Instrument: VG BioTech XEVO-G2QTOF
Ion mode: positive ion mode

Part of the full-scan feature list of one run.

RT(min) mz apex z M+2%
5.66 674.220 3.4e2 - -
5.66 1290.520 1.7e2 - -
5.66 128.950 1.5e2 - -
5.66 184.987 1.2e2 - -
5.67 307.264 3.0e2 - -
5.67 481.184 2.0e2 - -
5.67 139.114 1.6e2 - -
5.67 190.956 1.4e2 - -
5.67 112.017 3.3e2 - -
5.67 1290.169 2.6e2 - -
5.68 1289.821 2.7e2 - -
5.68 289.252 2.0e2 - -
5.68 233.154 1.3e2 - -
5.69 539.206 3.3e2 - -
5.69 139.986 1.4e2 - -
5.69 438.242 1.2e2 - -
5.70 607.153 2.1e2 - -
5.70 183.139 1.3e2 - -
5.70 492.161 1.3e2 - -
5.71 646.267 3.7e2 - -
5.71 557.201 3.3e2 - -
5.71 595.173 3.0e2 - -
5.71 525.260 2.7e2 - -
5.71 493.197 2.7e2 - -
5.71 545.205 2.5e2 - -
5.71 99.081 1.6e2 - -
5.72 621.174 2.6e2 - -
5.72 567.160 2.6e2 - -
5.72 643.243 2.3e2 - -
5.72 449.105 2.2e2 - -
5.72 550.216 1.9e2 - -
5.72 639.166 1.7e2 - -
5.72 157.125 1.6e2 - -
5.72 546.223 1.5e2 - -
5.72 143.037 1.2e2 - -
5.73 485.199 2.5e2 - -
5.73 565.203 2.5e2 - -
5.73 102.012 1.3e2 - -
5.74 504.197 3.6e2 - -
5.74 224.164 2.0e2 - -
5.74 303.584 1.6e2 - -
5.74 657.187 1.6e2 - -
5.77 649.257 1.6e2 - -
5.78 233.132 4.3e2 - -
5.78 649.284 2.8e2 - -
5.78 169.084 2.7e2 - -
5.78 628.273 1.8e2 - -
5.78 171.150 1.4e2 - -
5.80 611.276 2.7e2 - -
5.80 615.228 1.3e2 - -
5.81 532.220 4.3e2 - -
5.81 532.194 2.1e2 - -
5.81 749.105 1.6e2 - -
5.81 267.195 1.5e2 - -
5.84 591.151 3.1e2 - -
5.84 552.216 2.1e2 - -
5.84 632.302 1.9e2 - -
5.84 609.103 1.7e2 - -
5.84 225.185 1.4e2 - -
5.84 1235.347 1.3e2 - -
5.84 163.043 1.3e2 - -
5.84 171.143 1.2e2 - -
5.86 745.133 3.9e2 - -
5.86 285.629 3.8e2 - -
5.86 1220.371 2.5e2 - -
5.86 239.163 1.5e2 - -
5.86 793.107 1.2e2 - -
5.86 528.218 1.2e2 - -
5.91 632.290 3.9e2 - -
5.91 568.271 3.8e2 - -
5.91 1021.409 2.1e2 - -
5.91 227.163 1.6e2 - -
5.91 1219.298 1.5e2 - -
5.91 745.147 1.5e2 - -
5.91 188.955 1.5e2 - -
5.91 501.208 1.3e2 - -
5.93 916.431 2.0e2 - -
5.93 277.217 2.0e2 - -
5.93 704.110 1.6e2 - -
5.94 643.387 3.0e2 - -
5.94 749.115 2.5e2 - -
5.94 754.385 1.8e2 - -
5.94 909.451 1.7e2 - -
5.94 305.243 1.4e2 - -
5.95 163.038 4.6e2 - -
5.95 644.381 1.8e2 - -
5.96 529.200 4.6e2 - -
5.96 318.677 2.2e2 - -
5.96 355.099 1.6e2 - -
5.97 232.671 1.4e2 - -
5.97 149.933 1.3e2 - -
5.99 447.215 2.1e2 - -
6.00 130.007 2.4e2 - -
6.00 318.680 2.2e2 2 -
6.00 224.168 2.0e2 - -
6.00 614.269 1.6e2 - -
6.00 449.100 1.3e2 - -
6.04 572.254 4.0e2 - -
6.04 139.113 1.6e2 - -
6.04 410.218 2.2e2 - -
6.04 777.387 2.1e2 - -
6.04 545.194 1.6e2 - -
6.04 564.221 1.5e2 - -
6.04 147.117 1.3e2 - -
6.05 188.955 1.7e2 - -
6.06 193.123 3.4e2 - -
6.06 151.111 2.8e2 - -
6.06 154.990 1.5e2 - -
6.06 102.013 1.2e2 - -
6.06 109.101 1.2e2 - -
6.07 624.211 2.5e2 - -
6.07 142.122 1.2e2 - -
6.07 398.337 2.0e2 - -
6.07 527.196 1.9e2 - -
6.07 389.186 1.9e2 - -
6.07 110.019 3.5e2 - -
6.07 199.990 2.6e2 - -
6.07 186.959 2.5e2 - -
6.07 141.983 2.2e2 - -
6.07 153.125 2.2e2 - -
6.08 579.230 2.9e2 1 -
6.08 441.297 1.6e2 - -
6.08 156.991 1.5e2 - -
6.08 410.208 1.4e2 - -
6.08 808.405 1.3e2 - -
6.08 624.202 4.7e2 - -
6.08 622.203 4.0e2 - -
6.08 130.966 3.1e2 - -
6.08 511.195 2.6e2 - -
6.08 449.110 2.5e2 - -
6.08 128.952 2.1e2 - -
6.09 128.949 3.0e2 - -
6.09 130.010 2.1e2 - -
6.09 193.117 1.7e2 - -
6.09 565.216 1.5e2 - -
6.09 133.101 1.8e2 - -
6.09 109.021 1.2e2 - -
6.10 483.208 2.5e2 - -
6.10 441.309 1.2e2 - -
6.10 634.316 1.9e2 - -
6.10 169.122 1.6e2 - -
6.11 622.201 4.4e2 - -
6.11 188.957 1.4e2 - -
6.11 139.111 1.2e2 - -
6.11 143.037 1.2e2 - -
6.11 777.367 3.4e2 1 -
6.11 624.184 3.3e2 - -
6.11 127.039 1.2e2 - -
6.12 547.194 1.8e2 - -
6.12 625.202 1.7e2 - -
6.12 188.955 1.7e2 - -
6.12 111.520 1.6e2 - -
6.12 449.102 1.7e2 - -
6.12 295.221 1.6e2 - -
6.12 564.204 1.3e2 - -
6.12 163.039 4.6e2 - -
6.12 389.188 4.1e2 2 -
6.12 303.181 2.5e2 - -
6.12 547.205 2.0e2 - -
6.12 148.061 1.6e2 - -
6.12 223.986 1.6e2 - -
6.13 389.192 3.6e2 - -
6.14 111.523 1.4e2 - -
6.14 191.162 1.3e2 - -
6.14 634.304 2.5e2 - -
6.14 611.160 1.8e2 - -
6.14 171.144 2.1e2 - -
6.14 389.694 1.5e2 - -
6.14 154.990 1.4e2 - -
6.15 169.976 2.6e2 - -
6.15 213.148 2.1e2 - -
6.15 483.200 2.0e2 - -
6.15 503.218 1.2e2 - -
6.15 560.290 2.9e2 - -
6.15 449.111 2.2e2 - -
6.16 223.990 1.5e2 - -
6.16 521.204 1.2e2 - -
6.16 553.188 4.6e2 - -
6.16 515.231 2.9e2 - -
6.16 624.207 2.6e2 - -
6.16 398.347 2.5e2 - -
6.16 396.327 2.4e2 - -
6.16 622.193 2.0e2 - -
6.16 628.266 1.9e2 - -
6.16 561.282 1.4e2 - -
6.16 532.258 4.1e2 - -
6.16 112.019 3.6e2 - -
6.16 130.010 2.4e2 - -
6.16 509.181 1.7e2 - -
6.16 634.327 1.5e2 - -
6.17 561.300 1.4e2 - -
6.19 441.302 2.9e2 - -
6.19 169.979 2.5e2 - -
6.19 184.983 2.3e2 - -
6.19 199.029 1.5e2 - -
6.19 616.297 1.5e2 - -
6.20 171.148 2.0e2 - -
6.20 142.123 1.3e2 - -
6.20 226.180 3.3e2 - -
6.20 139.987 2.3e2 - -
6.20 147.932 1.4e2 - -
6.20 537.246 1.3e2 - -
6.21 453.257 2.2e2 - -
6.21 449.096 2.1e2 - -
6.21 111.520 1.8e2 - -
6.21 481.188 1.4e2 - -
6.21 497.204 1.9e2 - -
6.21 467.242 1.8e2 - -
6.21 128.950 1.5e2 - -
6.21 689.353 2.7e2 - -
6.21 130.050 1.8e2 - -
6.21 224.165 1.7e2 - -
6.21 500.261 1.6e2 - -
6.21 182.959 1.2e2 - -
6.22 511.206 2.4e2 - -
6.22 401.355 2.4e2 - -
6.22 623.188 2.4e2 - -
6.22 635.301 2.1e2 - -
6.22 616.285 1.6e2 - -
6.22 498.224 1.3e2 - -
6.22 465.227 4.5e2 1 -
6.22 541.208 2.1e2 1 -
6.22 690.363 1.4e2 - -
6.23 671.340 1.6e2 - -
6.23 567.174 1.3e2 - -
6.23 609.168 4.0e2 - -
6.23 130.007 3.5e2 - -
6.23 184.980 2.7e2 - -
6.23 139.989 1.8e2 - -
6.23 169.125 1.6e2 - -
6.23 171.135 1.5e2 - -
6.23 110.020 3.5e2 - -
6.23 130.965 1.9e2 - -
6.23 295.219 1.4e2 - -
6.23 195.993 1.2e2 - -
6.23 149.930 1.9e2 - -
6.23 169.980 1.5e2 - -
6.23 139.109 1.3e2 - -
6.23 94.045 1.3e2 - -
6.24 541.203 2.6e2 - -
6.24 295.230 2.3e2 - -
6.24 143.038 1.5e2 - -
6.24 634.319 1.4e2 - -
6.24 153.127 1.9e2 - -
6.25 449.106 2.4e2 - -
6.25 634.293 1.6e2 - -
6.25 113.015 1.3e2 - -
6.25 691.258 1.3e2 - -
6.25 184.985 3.5e2 - -
6.25 163.034 2.8e2 - -
6.25 223.168 2.2e2 - -
6.25 483.230 2.2e2 - -
6.25 186.956 1.7e2 - -
6.25 623.206 1.3e2 - -
6.26 602.267 2.2e2 1 -
6.26 754.384 1.4e2 - -
6.27 171.146 1.2e2 - -
6.27 139.986 1.9e2 - -
6.27 712.179 1.7e2 - -
6.27 449.116 1.5e2 - -
6.27 155.104 1.3e2 - -
6.27 602.282 3.8e2 - -
6.27 151.110 1.2e2 - -
6.28 634.306 4.3e2 - -
6.28 190.957 1.6e2 - -
6.28 149.132 1.2e2 - -
6.28 816.422 1.4e2 - -
6.28 602.298 1.6e2 - -
6.29 102.014 1.7e2 - -
6.29 724.389 1.8e2 - -
6.30 143.042 1.2e2 - -
6.30 689.353 2.0e2 - -
6.31 142.118 1.3e2 - -
6.31 199.986 1.5e2 - -
6.31 600.282 2.2e2 - -
6.31 424.291 1.6e2 - -
6.32 449.100 2.1e2 - -
6.32 830.386 1.6e2 - -
6.32 449.117 1.3e2 - -
6.32 183.138 1.2e2 - -
6.32 830.411 1.7e2 - -
6.32 526.201 1.2e2 - -
6.33 441.298 2.0e2 - -
6.33 566.144 1.6e2 - -
6.33 130.048 1.5e2 - -
6.33 453.274 1.4e2 - -
6.34 573.242 1.9e2 - -
6.34 355.099 1.3e2 - -
6.34 1070.391 1.3e2 - -
6.34 572.252 3.6e2 - -
6.34 295.226 1.9e2 - -
6.34 182.957 1.3e2 - -
6.37 400.355 2.6e2 - -
6.37 545.228 2.4e2 - -
6.37 130.964 2.0e2 - -
6.37 147.930 1.6e2 - -
6.37 90.507 1.6e2 - -
6.37 609.144 1.3e2 - -
6.38 130.009 3.3e2 - -
6.38 186.954 2.3e2 - -
6.38 169.122 1.7e2 - -
6.38 109.098 1.4e2 - -
6.38 155.106 3.4e2 - -
6.38 139.988 2.1e2 - -
6.38 546.241 1.8e2 - -
6.38 499.223 1.7e2 - -
6.38 112.517 1.6e2 - -
6.38 102.011 1.4e2 - -
6.39 511.209 1.9e2 - -
6.39 355.107 1.8e2 - -
6.39 499.230 2.6e2 - -
6.39 169.978 2.1e2 - -
6.39 171.139 1.2e2 - -
6.39 224.166 3.1e2 - -
6.40 537.182 3.1e2 - -
6.40 517.268 1.3e2 - -
6.40 293.212 4.5e2 - -
6.40 163.040 3.0e2 - -
6.40 499.242 2.7e2 - -
6.40 459.312 2.2e2 - -
6.40 195.992 1.6e2 - -
6.40 182.980 1.4e2 - -
6.40 171.142 2.6e2 - -
6.40 102.014 1.4e2 - -
6.40 128.952 1.2e2 - -
6.41 90.505 1.9e2 - -
6.41 224.161 1.7e2 - -
6.41 465.223 1.6e2 - -
6.41 223.174 1.5e2 - -
6.41 197.152 1.3e2 - -
6.41 481.226 4.7e2 1 -
6.41 130.007 4.1e2 - -
6.42 511.192 4.3e2 - -
6.42 130.968 1.9e2 - -
6.42 500.233 1.6e2 - -
6.42 517.249 1.5e2 - -
6.42 530.213 1.5e2 - -
6.42 616.295 1.3e2 - -
6.42 223.989 1.3e2 - -
6.42 143.037 1.9e2 - -
6.42 449.109 1.5e2 - -
6.42 102.034 1.4e2 - -
6.43 544.280 1.7e2 - -
6.43 566.219 3.5e2 - -
6.43 497.217 1.4e2 - -
6.43 109.102 1.2e2 - -
6.43 110.020 3.9e2 - -
6.43 169.977 2.0e2 - -
6.43 190.956 1.6e2 - -
6.43 689.308 1.6e2 - -
6.43 566.212 4.1e2 - -
6.43 742.380 4.0e2 - -
6.43 481.221 3.2e2 - -
6.43 580.324 3.1e2 - -
6.43 710.238 2.3e2 - -
6.43 295.221 1.5e2 - -
6.44 553.183 2.4e2 - -
6.44 149.927 1.5e2 - -
6.44 158.006 4.0e2 - -
6.44 516.230 2.3e2 - -
6.44 509.183 1.5e2 - -
6.44 186.981 1.3e2 - -
6.44 554.256 1.3e2 - -
6.45 672.284 3.1e2 1 -
6.45 674.234 2.9e2 1 -
6.45 184.984 2.8e2 - -
6.45 153.127 2.4e2 - -
6.45 711.245 1.6e2 - -
6.45 401.216 1.2e2 - -
6.45 560.282 1.7e2 - -
6.45 527.193 1.4e2 - -
6.45 465.224 1.3e2 - -
6.46 517.229 1.9e2 - -
6.47 443.325 2.7e2 - -
6.47 130.964 2.1e2 - -
6.47 163.041 2.0e2 - -
6.47 711.393 1.5e2 - -
6.48 130.006 3.0e2 - -
6.48 692.368 2.9e2 - -
6.48 656.269 2.0e2 - -
6.48 355.101 1.9e2 - -
6.49 547.209 1.7e2 - -
6.50 691.377 4.7e2 - -
6.50 153.124 3.1e2 - -
6.50 407.287 2.7e2 - -
6.50 425.295 2.5e2 - -
6.50 437.269 1.6e2 - -
6.50 186.958 1.2e2 - -
6.50 635.340 2.3e2 - -
6.50 291.649 1.6e2 - -
6.50 657.270 1.4e2 - -
6.51 673.358 2.3e2 - -
6.51 830.394 1.6e2 - -
6.51 419.256 3.4e2 - -
6.51 620.295 1.5e2 - -
6.51 253.185 1.4e2 - -
6.51 113.016 1.3e2 - -
6.51 590.204 2.2e2 - -
6.52 270.640 3.3e2 - -
6.52 128.949 1.9e2 - -
